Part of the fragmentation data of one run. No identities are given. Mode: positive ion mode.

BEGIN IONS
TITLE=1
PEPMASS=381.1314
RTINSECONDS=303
381.1292 999
379.2174 74
363.2166 55
310.1378 54
261.1113 49
222.1155 43
147.1128 42
261.2189 42
328.2011 40
241.9623 39
END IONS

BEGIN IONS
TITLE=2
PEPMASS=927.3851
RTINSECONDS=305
923.0140 999
927.3796 539
924.0115 280
790.9941 133
867.3647 122
678.9829 99
807.3366 75
321.9292 71
868.3517 53
365.2144 44
END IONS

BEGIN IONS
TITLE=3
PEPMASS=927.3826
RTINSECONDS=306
923.0153 999
927.3799 794
924.0081 362
867.3676 177
807.3365 93
925.0283 77
868.3604 74
791.9962 58
425.2303 56
627.2888 50
END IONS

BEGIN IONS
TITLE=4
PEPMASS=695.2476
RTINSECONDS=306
381.1311 999
382.1295 217
337.1040 197
691.4026 54
338.1020 53
382.2085 44
693.3723 41
511.2912 39
165.0810 38
563.2507 37
END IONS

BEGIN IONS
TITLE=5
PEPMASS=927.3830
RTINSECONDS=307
923.0125 999
927.3845 685
924.0135 363
790.9911 122
867.3672 113
868.3763 65
807.3382 61
789.9899 59
677.9771 55
923.9201 55
END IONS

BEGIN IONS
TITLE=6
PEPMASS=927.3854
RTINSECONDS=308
923.0113 999
927.3796 703
924.0151 446
867.3570 158
678.9695 104
247.9294 98
925.0018 75
790.9909 72
305.1894 57
791.9826 55
END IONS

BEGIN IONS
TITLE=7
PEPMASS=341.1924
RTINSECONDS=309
341.1933 999
163.0749 200
339.1097 166
105.0340 109
339.2382 106
269.1283 88
164.0804 81
196.8856 81
121.1019 54
298.8986 54
END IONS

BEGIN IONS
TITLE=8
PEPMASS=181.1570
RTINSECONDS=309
181.1584 999
163.1579 125
135.1167 117
109.0985 108
137.1327 103
98.1051 97
123.1135 67
119.0448 61
85.0117 44
85.0261 44
END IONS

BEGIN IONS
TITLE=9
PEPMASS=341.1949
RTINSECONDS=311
341.1925 999
163.0742 741
339.1048 282
105.0328 187
339.2631 139
320.7651 136
339.2367 122
285.1185 119
121.9952 107
269.1100 89
END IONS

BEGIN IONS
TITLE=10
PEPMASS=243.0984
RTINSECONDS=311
243.0992 999
225.1785 197
207.1654 159
208.0711 159
106.0374 154
177.9416 133
85.1018 122
85.0861 117
125.1032 117
188.1111 96
END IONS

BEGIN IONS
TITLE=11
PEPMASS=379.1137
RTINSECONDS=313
379.1157 999
163.0731 107
359.2043 86
257.0860 77
314.8377 71
179.0706 60
259.1003 60
86.0969 53
136.0555 53
215.1802 53
END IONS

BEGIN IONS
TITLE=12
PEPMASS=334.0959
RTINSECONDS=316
149.0594 999
150.0630 145
334.0968 125
105.0334 104
215.0232 24
END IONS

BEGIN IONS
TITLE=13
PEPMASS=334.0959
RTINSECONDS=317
149.0594 999
334.0954 191
150.0627 145
105.0334 109
215.0215 27
197.0121 21
END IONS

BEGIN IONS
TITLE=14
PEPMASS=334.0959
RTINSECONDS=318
149.0591 999
334.0959 244
150.0625 127
105.0337 117
215.0233 49
197.0115 31
END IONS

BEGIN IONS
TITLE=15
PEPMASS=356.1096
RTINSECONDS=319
149.0590 999
356.1107 230
311.0860 105
105.0335 101
267.0469 33
215.1800 29
197.0119 26
215.0272 21
106.0389 20
293.3648 20
END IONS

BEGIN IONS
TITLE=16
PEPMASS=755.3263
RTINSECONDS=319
441.2116 999
337.1040 439
442.2116 193
338.1113 181
440.2821 163
299.2574 132
441.2714 96
441.1270 81
149.0620 70
437.1917 53
END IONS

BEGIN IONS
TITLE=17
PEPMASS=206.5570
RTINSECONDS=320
105.0336 999
197.0078 282
160.9895 167
195.0522 136
204.0548 132
150.9806 118
196.0577 103
106.0343 80
204.9593 80
148.0882 68
END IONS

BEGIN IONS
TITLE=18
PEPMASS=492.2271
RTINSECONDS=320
334.0970 999
149.0595 140
335.0996 109
475.1075 101
105.0333 79
215.0221 77
197.0134 62
336.1013 31
179.0029 31
389.0887 30
END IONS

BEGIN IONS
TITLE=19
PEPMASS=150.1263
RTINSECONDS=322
150.1274 999
105.0333 883
135.1053 97
106.0367 87
END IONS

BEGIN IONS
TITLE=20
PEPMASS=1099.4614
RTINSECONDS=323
1099.4525 999
979.4218 98
1039.4365 86
920.4168 76
1040.4205 69
799.3505 68
417.2383 66
537.2854 64
1042.4493 59
167.0820 56
END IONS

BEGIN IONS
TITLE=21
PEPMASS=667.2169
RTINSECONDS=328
337.1051 999
338.1075 149
339.2495 121
353.0901 77
373.2276 56
233.0758 53
355.2131 42
337.1485 28
337.2320 23
391.2377 22
END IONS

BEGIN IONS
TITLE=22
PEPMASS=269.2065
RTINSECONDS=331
269.2080 999
259.1355 177
267.0718 119
230.2513 102
258.1452 99
249.0622 89
224.1223 71
95.0780 69
231.1076 69
192.9948 58
END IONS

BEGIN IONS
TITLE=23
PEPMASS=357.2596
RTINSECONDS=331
357.2634 999
333.1237 148
249.0659 140
355.2772 86
88.0396 49
296.2556 46
355.1709 46
213.0405 44
119.0827 43
109.1020 37
END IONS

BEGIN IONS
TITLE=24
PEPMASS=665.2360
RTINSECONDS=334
351.1199 999
337.1039 545
352.1219 120
338.1046 118
353.1278 62
351.0648 27
END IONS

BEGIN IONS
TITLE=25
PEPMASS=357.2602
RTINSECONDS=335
357.2602 999
355.2750 35
163.0712 28
297.1517 27
296.1439 23
332.1329 22
249.0610 18
307.8883 15
161.1333 14
252.1022 14
END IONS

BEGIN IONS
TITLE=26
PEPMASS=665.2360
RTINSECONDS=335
351.1197 999
337.1036 839
352.1207 177
338.1091 134
353.1339 28
END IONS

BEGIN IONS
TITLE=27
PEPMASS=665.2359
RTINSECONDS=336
351.1202 999
337.1038 851
352.1246 228
338.1075 207
663.4343 37
335.1281 25
339.1112 23
END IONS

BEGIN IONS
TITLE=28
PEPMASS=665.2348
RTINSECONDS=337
351.1202 999
337.1041 824
352.1224 217
338.1067 200
663.4242 81
353.1225 46
133.0867 27
339.1136 26
177.1073 23
212.1375 21
END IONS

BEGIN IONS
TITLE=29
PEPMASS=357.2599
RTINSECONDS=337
357.2617 999
311.1525 33
355.2760 32
301.2144 24
179.1412 23
138.8848 23
226.1508 23
133.1070 22
272.9461 17
291.2377 16
END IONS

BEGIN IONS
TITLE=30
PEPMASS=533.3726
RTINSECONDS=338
531.3667 999
307.1204 749
530.3343 684
511.1791 391
351.1602 369
433.2419 369
497.3188 369
125.0989 347
189.1294 326
493.0261 326
END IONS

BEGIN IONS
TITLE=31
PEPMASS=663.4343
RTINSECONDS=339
337.1035 999
663.4297 828
351.1149 537
661.3831 315
89.0611 230
661.8885 197
144.0752 174
352.1242 139
346.1821 127
133.0852 124
END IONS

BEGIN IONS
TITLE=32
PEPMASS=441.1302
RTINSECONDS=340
441.1306 999
423.3371 174
181.0087 148
379.1718 103
196.9977 100
373.2033 98
439.2871 95
125.9360 89
221.1450 89
225.0174 86
END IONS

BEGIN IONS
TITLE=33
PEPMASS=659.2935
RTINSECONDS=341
345.1799 999
337.1044 167
346.1845 119
290.1175 27
232.1288 26
307.0960 25
539.1916 22
177.1106 21
347.1776 21
END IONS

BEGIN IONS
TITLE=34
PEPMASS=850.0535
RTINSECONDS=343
807.9963 999
808.9985 359
850.0646 299
245.9368 179
319.9321 173
230.9241 153
297.1318 126
227.1147 120
138.0932 116
317.9438 116
END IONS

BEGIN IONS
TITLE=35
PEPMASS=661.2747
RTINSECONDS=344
347.1606 999
337.1028 453
235.0329 126
348.1585 106
291.1000 103
338.1034 90
345.1804 76
133.1061 60
587.4531 60
189.1081 58
END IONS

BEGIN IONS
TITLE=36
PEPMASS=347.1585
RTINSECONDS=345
347.1615 999
291.0952 214
345.1818 158
155.0684 58
235.0343 57
211.1317 34
253.2509 28
235.1519 26
319.3701 24
344.0120 22
END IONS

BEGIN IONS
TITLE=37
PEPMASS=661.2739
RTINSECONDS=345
347.1592 999
345.1756 388
337.0996 279
348.1570 230
659.3619 133
365.1650 105
267.1669 102
140.0764 99
124.0799 96
312.8692 96
END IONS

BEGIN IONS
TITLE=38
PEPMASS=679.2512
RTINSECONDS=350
337.1046 999
365.1361 552
338.1066 167
366.1401 121
676.9041 37
339.1099 34
676.4017 34
END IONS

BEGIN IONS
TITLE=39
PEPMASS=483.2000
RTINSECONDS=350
483.1957 999
481.2176 352
480.2060 282
481.3052 130
233.0737 118
365.1398 101
125.0501 99
99.9849 94
105.0304 94
439.0268 94
END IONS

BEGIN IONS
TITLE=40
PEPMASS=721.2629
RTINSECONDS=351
365.1349 999
379.1141 545
163.0751 301
366.1391 275
380.1274 121
381.1141 73
367.1393 62
717.9438 46
718.9082 46
164.0830 37
END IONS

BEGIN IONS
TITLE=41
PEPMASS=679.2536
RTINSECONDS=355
365.1351 999
337.1038 473
366.1389 195
338.1082 103
367.1396 28
339.1071 21
END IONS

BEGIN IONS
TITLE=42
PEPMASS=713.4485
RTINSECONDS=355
366.1403 999
365.1344 839
367.1414 795
368.1440 245
371.1651 191
713.4415 155
369.1420 71
372.1633 53
186.9098 40
711.3088 38
END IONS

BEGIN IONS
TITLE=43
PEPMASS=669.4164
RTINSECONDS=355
669.4225 999
242.2825 245
371.1598 245
327.2409 198
365.1310 137
229.1382 114
478.2913 104
133.0841 101
253.0172 101
486.2924 101
END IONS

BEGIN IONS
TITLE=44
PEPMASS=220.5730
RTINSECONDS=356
105.0337 999
209.0655 539
197.0133 481
215.0238 448
179.0014 273
161.0909 122
216.0250 114
116.9981 112
202.0989 101
150.9861 99
END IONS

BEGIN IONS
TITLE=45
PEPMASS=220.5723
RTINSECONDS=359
105.0328 999
215.0219 508
163.0753 320
209.0664 309
197.0113 186
218.0699 140
178.9998 115
150.9810 84
209.1469 73
132.9804 67
END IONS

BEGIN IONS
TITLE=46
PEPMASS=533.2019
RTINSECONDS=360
362.1280 999
503.1399 159
163.0749 152
363.1314 115
105.0327 102
399.1134 81
504.1418 51
215.0224 49
301.1087 49
521.1451 47
END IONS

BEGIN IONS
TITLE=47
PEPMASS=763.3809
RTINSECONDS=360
421.2316 999
365.1343 369
422.2354 203
366.1375 100
321.1420 90
146.9831 67
423.2366 53
435.0887 51
427.1107 44
423.0875 42
END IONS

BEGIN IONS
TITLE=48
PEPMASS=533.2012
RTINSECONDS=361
362.1281 999
163.0745 169
503.1393 126
363.1299 113
105.0340 96
399.1116 78
521.1460 64
301.1089 58
179.0033 34
504.1417 30
END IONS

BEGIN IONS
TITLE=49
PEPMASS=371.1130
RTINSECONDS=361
163.0752 999
105.0332 834
164.0786 126
369.1502 68
369.2563 52
99.0793 47
311.0496 46
230.0955 45
253.0058 44
212.9934 40
END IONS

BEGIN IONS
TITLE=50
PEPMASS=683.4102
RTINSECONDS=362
365.1353 999
683.4039 884
366.1399 741
681.7471 327
89.0599 185
337.1057 145
133.0870 129
338.1039 128
177.1114 128
367.1421 112
END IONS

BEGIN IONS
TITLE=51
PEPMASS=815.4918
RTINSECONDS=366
815.4896 999
813.0112 245
813.5137 225
133.0844 51
89.0595 34
247.2055 25
772.9341 23
495.2589 21
812.4883 19
772.4267 19
END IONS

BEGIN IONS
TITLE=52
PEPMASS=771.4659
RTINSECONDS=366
771.4638 999
768.9860 328
769.4861 323
133.0850 60
177.1118 56
89.0593 39
221.1388 30
291.2314 28
760.4725 28
243.1519 24
END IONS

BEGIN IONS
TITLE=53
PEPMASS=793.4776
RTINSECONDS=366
793.4773 999
791.5016 277
790.9993 255
133.0856 50
89.0594 46
177.1110 37
247.2055 25
291.2313 21
750.4249 20
782.9874 16
END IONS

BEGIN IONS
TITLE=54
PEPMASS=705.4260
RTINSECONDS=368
705.4232 999
702.9456 282
703.4482 213
133.0849 55
365.1364 53
177.1113 46
89.0594 40
694.4363 32
291.2317 25
694.9338 25
END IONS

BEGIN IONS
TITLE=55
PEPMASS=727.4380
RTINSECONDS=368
727.4363 999
724.9598 290
725.4615 212
133.0853 51
89.0600 38
177.1122 28
247.2052 25
716.4482 25
716.9488 20
291.2312 17
END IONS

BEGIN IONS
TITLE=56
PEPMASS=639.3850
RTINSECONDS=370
639.3836 999
636.9067 220
637.4076 148
133.0849 52
177.1112 41
89.0601 37
628.3935 36
628.8934 31
291.2328 27
221.1380 23
END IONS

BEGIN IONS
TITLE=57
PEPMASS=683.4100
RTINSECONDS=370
683.4099 999
680.9329 207
681.4360 167
89.0592 43
177.1115 40
133.0858 37
672.9197 26
672.4155 25
366.1390 22
365.1410 21
END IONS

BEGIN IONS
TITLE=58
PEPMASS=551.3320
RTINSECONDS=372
551.3315 999
548.8513 55
133.0850 37
549.3510 33
477.2701 30
89.0608 29
177.1114 28
540.8403 28
540.3411 27
121.0641 21
END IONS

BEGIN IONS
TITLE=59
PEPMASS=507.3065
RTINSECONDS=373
507.3052 999
89.0600 57
505.3336 47
85.1001 41
504.8243 38
121.0657 36
496.3089 32
433.2432 31
133.0846 27
177.1108 25
END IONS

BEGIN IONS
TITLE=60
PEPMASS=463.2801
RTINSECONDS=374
463.2783 999
89.0606 49
85.1013 43
121.0656 33
133.0878 27
451.1947 24
407.1998 20
460.2710 18
87.0429 17
452.2880 17
END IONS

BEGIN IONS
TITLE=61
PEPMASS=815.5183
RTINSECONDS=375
815.5134 999
729.4035 42
811.5573 26
813.5005 23
812.5551 22
730.4074 20
243.1186 19
89.0615 14
419.2280 10
639.3831 9
END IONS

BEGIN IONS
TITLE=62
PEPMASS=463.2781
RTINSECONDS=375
463.2778 999
461.2916 72
389.2240 45
89.0586 45
155.1020 43
133.0903 41
460.7758 33
407.1962 33
177.1104 32
291.2314 32
END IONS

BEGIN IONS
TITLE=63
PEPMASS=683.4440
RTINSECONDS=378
385.1796 999
681.4296 389
366.1412 295
365.1338 282
337.1037 256
133.0833 195
680.9191 195
386.1862 157
672.4213 141
597.3221 104
END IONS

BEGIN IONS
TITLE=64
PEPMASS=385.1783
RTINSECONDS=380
385.1775 999
221.9849 31
383.2672 30
285.2729 23
154.0772 22
146.1006 21
279.2261 20
186.1674 19
157.1012 18
177.1014 18
END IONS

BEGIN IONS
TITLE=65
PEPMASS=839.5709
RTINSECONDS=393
839.5713 999
835.6215 26
836.6254 18
501.2622 8
END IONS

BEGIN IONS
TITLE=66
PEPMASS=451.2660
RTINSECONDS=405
451.2666 999
449.2293 49
395.1945 22
449.3413 22
266.9480 21
240.1204 20
435.3688 20
166.0874 19
210.1184 18
207.1256 17
END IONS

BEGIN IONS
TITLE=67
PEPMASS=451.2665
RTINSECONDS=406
451.2660 999
137.0941 23
186.9030 22
396.2056 21
89.0579 19
155.1009 18
435.3621 18
395.2095 17
449.2582 16
93.0713 16
END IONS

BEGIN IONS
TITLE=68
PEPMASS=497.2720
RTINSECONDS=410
497.2724 999
441.2061 36
495.3082 27
367.1281 23
283.1767 19
479.3571 18
479.3878 15
495.3583 14
395.2098 14
133.0845 14
END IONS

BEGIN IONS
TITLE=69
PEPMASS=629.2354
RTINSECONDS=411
629.2346 999
261.1093 215
507.2015 150
409.1331 137
337.1048 123
338.1035 106
325.1961 84
311.2541 64
627.4379 45
627.3866 42
END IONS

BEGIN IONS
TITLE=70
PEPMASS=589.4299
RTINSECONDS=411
589.4294 999
587.4138 52
586.5009 19
123.0867 17
230.1294 15
269.1884 15
369.2443 14
585.4785 14
537.8580 14
299.1953 13
END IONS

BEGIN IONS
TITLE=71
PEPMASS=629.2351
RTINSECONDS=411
629.2352 999
261.1094 259
409.1271 119
325.1945 83
338.1091 75
507.1965 66
337.1091 61
133.0878 40
410.1268 39
326.1981 34
END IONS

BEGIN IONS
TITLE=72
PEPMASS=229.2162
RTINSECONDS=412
229.2178 999
89.0606 207
97.0999 175
87.0795 156
83.0468 153
106.0365 121
123.1212 115
149.1363 108
142.9371 102
105.0351 92
END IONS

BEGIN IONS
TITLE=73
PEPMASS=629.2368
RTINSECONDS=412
629.2351 999
261.1086 172
409.1261 125
325.1986 119
507.2003 69
326.2034 56
337.1025 39
287.0917 32
626.3619 31
149.0558 30
END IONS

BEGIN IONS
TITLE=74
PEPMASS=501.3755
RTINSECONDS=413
501.3759 999
499.3761 147
173.1051 23
441.3306 19
498.3119 17
485.3427 16
266.1740 14
372.0453 14
499.2617 14
210.1134 13
END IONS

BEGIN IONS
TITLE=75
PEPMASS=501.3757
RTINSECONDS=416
501.3770 999
499.3786 124
226.9524 26
499.6896 18
134.0937 18
142.9458 18
493.1558 17
166.1285 16
367.1825 15
407.7014 15
END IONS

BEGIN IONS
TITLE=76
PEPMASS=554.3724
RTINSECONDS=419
554.3720 999
551.4791 27
117.0899 24
552.3662 23
263.2415 23
552.6185 21
95.0862 20
283.2645 20
177.1332 19
137.1110 19
END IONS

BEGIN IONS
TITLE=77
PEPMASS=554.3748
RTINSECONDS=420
554.3743 999
215.1400 53
244.1626 32
497.3536 25
187.1284 24
488.3370 22
268.9324 21
133.0804 21
218.9273 21
316.8660 21
END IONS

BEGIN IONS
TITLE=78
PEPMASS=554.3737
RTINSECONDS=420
554.3710 999
537.4436 37
133.0834 34
186.1214 26
544.3901 24
489.3769 23
226.9448 21
135.0974 20
250.1606 20
115.0413 19
END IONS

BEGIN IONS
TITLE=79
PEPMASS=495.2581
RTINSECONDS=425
495.2559 999
439.1931 167
440.1895 92
167.0630 79
226.9516 74
453.2805 61
359.2527 56
493.3560 54
441.3488 52
209.0113 51
END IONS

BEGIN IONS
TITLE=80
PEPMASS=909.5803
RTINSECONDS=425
909.5786 999
905.4901 102
863.5864 81
907.6308 67
907.5839 63
169.0966 61
725.1055 54
905.6253 51
170.9668 49
226.1089 49
END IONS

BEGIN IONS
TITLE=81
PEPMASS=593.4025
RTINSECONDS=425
590.4311 999
593.4005 879
591.4426 186
393.3501 175
394.3624 120
411.3632 94
591.2876 82
591.3729 81
337.1060 77
186.0869 71
END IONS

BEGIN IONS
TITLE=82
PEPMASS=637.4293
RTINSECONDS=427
637.4268 999
325.1986 552
337.1028 469
634.4542 205
338.1049 121
635.4520 101
635.3768 100
186.0859 90
327.2330 81
635.4178 76
END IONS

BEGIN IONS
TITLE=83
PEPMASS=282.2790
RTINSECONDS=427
282.2811 999
83.0872 115
247.2400 112
85.0975 96
95.0926 88
112.1209 88
263.2304 88
155.1457 72
179.1841 72
81.0715 67
END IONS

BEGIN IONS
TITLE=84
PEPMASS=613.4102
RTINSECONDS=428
613.4116 999
611.6545 181
610.3598 129
146.0554 102
451.3407 102
337.0968 96
342.9954 96
564.6773 96
611.4028 96
611.4924 96
END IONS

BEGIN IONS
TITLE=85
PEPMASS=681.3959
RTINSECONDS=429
365.1340 999
337.1057 508
677.4770 462
678.4869 407
366.1397 358
679.4705 243
681.3946 212
613.4113 159
338.1034 90
678.4054 77
END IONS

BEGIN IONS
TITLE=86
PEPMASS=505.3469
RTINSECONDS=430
505.3479 999
502.3735 76
411.3260 35
503.3917 35
200.1286 31
377.1909 29
393.3707 27
503.3285 27
155.0679 26
81.0691 25
END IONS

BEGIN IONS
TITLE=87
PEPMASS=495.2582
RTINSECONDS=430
495.2563 999
493.3215 302
441.2185 246
493.3472 236
492.3521 166
329.0802 149
103.0759 133
134.1024 129
115.0797 123
439.1830 123
END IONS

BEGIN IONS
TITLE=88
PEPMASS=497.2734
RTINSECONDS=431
497.2729 999
441.2067 150
495.2562 126
442.2120 42
226.9510 33
495.3072 30
385.1491 29
495.3431 29
365.1856 24
133.0950 21
END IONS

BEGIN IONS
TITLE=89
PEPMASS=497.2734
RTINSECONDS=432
497.2703 999
495.2588 166
441.2101 135
442.2063 44
385.1465 40
495.3268 34
365.1925 27
393.1938 25
296.1563 21
114.1524 19
END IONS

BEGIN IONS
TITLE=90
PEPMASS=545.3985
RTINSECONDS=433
545.4000 999
337.1091 79
543.3815 36
307.2681 32
489.9747 28
294.6773 22
179.1088 20
507.2719 20
527.4026 20
479.0103 20
END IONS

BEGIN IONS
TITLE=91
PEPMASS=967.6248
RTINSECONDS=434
921.6124 999
963.6900 802
745.6622 465
180.0927 407
941.5549 407
375.1703 395
365.1461 372
650.9091 349
965.5833 349
965.7784 349
END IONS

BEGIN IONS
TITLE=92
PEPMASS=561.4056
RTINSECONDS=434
559.3840 999
117.0897 166
108.0862 114
175.1319 101
261.1059 97
137.1023 76
204.2038 72
301.1493 69
243.1085 59
249.1667 55
END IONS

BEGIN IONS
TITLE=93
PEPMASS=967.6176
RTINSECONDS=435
967.6221 999
921.6062 193
875.5739 82
963.6603 72
748.3777 70
923.6241 68
731.6688 63
922.6013 62
866.0711 57
157.0694 55
END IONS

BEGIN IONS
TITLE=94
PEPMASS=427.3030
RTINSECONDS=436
427.3042 999
425.2881 697
425.0510 46
77.0380 45
425.2094 43
411.3697 42
425.1786 40
223.8511 38
226.9494 38
322.3126 38
END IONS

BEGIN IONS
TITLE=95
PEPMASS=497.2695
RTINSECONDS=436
497.2757 999
495.3070 203
441.2087 186
495.2730 77
495.2333 71
277.2111 54
385.1263 49
442.2125 47
165.1611 46
226.9539 46
END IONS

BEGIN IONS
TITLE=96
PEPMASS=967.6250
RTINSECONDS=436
967.6201 999
761.4770 31
922.6492 31
174.0230 31
965.7246 31
963.6596 30
341.1944 29
554.3510 26
888.3248 26
909.4184 26
END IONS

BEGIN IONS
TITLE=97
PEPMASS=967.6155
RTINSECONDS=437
967.6132 999
921.6265 106
846.8472 62
314.1909 55
433.2321 55
247.8654 54
601.3085 52
945.1163 51
402.9706 48
267.1221 46
END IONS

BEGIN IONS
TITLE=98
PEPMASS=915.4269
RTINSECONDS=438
601.3108 999
602.3147 275
789.9888 96
315.0987 92
677.9696 84
565.9610 63
603.3151 56
499.2411 44
179.0671 40
259.0338 40
END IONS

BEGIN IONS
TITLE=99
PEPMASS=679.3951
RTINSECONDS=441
365.1360 999
101.0711 969
579.3326 320
337.1060 299
366.1360 296
180.9893 142
262.9940 104
102.0700 101
679.3990 85
184.0753 72
END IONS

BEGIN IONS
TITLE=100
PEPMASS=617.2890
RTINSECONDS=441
617.2900 999
615.4184 199
226.9519 97
337.1062 77
614.4129 71
613.4305 69
479.2659 52
596.2979 51
614.3810 49
454.3873 45
END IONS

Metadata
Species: Homo sapiens
Acquired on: maXis
Material: feces
Data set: Danone fermentation study
Repository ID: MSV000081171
